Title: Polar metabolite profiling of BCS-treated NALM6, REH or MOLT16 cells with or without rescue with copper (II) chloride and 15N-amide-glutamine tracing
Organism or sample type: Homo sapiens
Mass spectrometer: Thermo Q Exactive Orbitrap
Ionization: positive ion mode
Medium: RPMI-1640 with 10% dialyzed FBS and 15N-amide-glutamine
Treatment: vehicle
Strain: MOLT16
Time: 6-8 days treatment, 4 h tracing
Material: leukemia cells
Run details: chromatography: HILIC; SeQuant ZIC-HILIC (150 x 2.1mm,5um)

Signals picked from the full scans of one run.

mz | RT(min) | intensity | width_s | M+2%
387.192 | 1.94 | 3.8e5 | 16 | -
243.182 | 1.94 | 3.6e5 | 20 | -
313.142 | 1.94 | 3.0e5 | 47 | -
77.038 | 1.94 | 2.7e5 | 17 | -
306.124 | 1.94 | 2.3e5 | 16 | -
251.200 | 1.94 | 2.0e5 | 17 | -
384.294 | 1.94 | 1.9e5 | 19 | -
281.174 | 1.94 | 1.7e5 | 13 | -
247.226 | 1.94 | 1.6e5 | 25 | -
223.169 | 1.94 | 1.6e5 | 12 | -
255.195 | 1.94 | 1.5e5 | 17 | -
235.169 | 1.94 | 1.4e5 | 20 | -
78.286 | 1.94 | 1.3e5 | 19 | -
285.205 | 1.94 | 1.3e5 | 7 | -
105.033 | 1.96 | 8.5e5 | 28 | -
373.174 | 1.96 | 4.2e5 | 23 | -
205.159 | 1.96 | 3.6e5 | 25 | -
209.154 | 1.96 | 3.6e5 | 47 | -
255.159 | 1.96 | 3.2e5 | 15 | -
193.159 | 1.96 | 3.0e5 | 64 | -
501.115 | 1.96 | 2.6e5 | 17 | -
308.278 | 1.96 | 2.4e5 | 17 | -
209.060 | 1.96 | 2.3e5 | 26 | -
265.179 | 1.96 | 2.2e5 | 20 | -
502.294 | 1.96 | 1.9e5 | 19 | -
297.241 | 1.96 | 1.9e5 | 16 | -
125.082 | 1.96 | 1.9e5 | 35 | -
570.355 | 1.96 | 1.4e5 | 13 | -
133.101 | 1.96 | 1.4e5 | 28 | -
164.144 | 1.96 | 1.3e5 | 26 | -
309.226 | 1.99 | 4.5e5 | 19 | -
288.252 | 1.99 | 2.7e5 | 23 | -
546.357 | 1.99 | 2.1e5 | 17 | -
776.603 | 1.99 | 1.9e5 | 28 | -
253.179 | 1.99 | 1.7e5 | 13 | -
272.185 | 1.99 | 1.7e5 | 22 | -
181.123 | 1.99 | 1.7e5 | 34 | -
294.205 | 1.99 | 1.6e5 | 35 | -
278.093 | 1.99 | 1.3e5 | 7 | -
294.226 | 1.99 | 1.1e5 | 12 | -
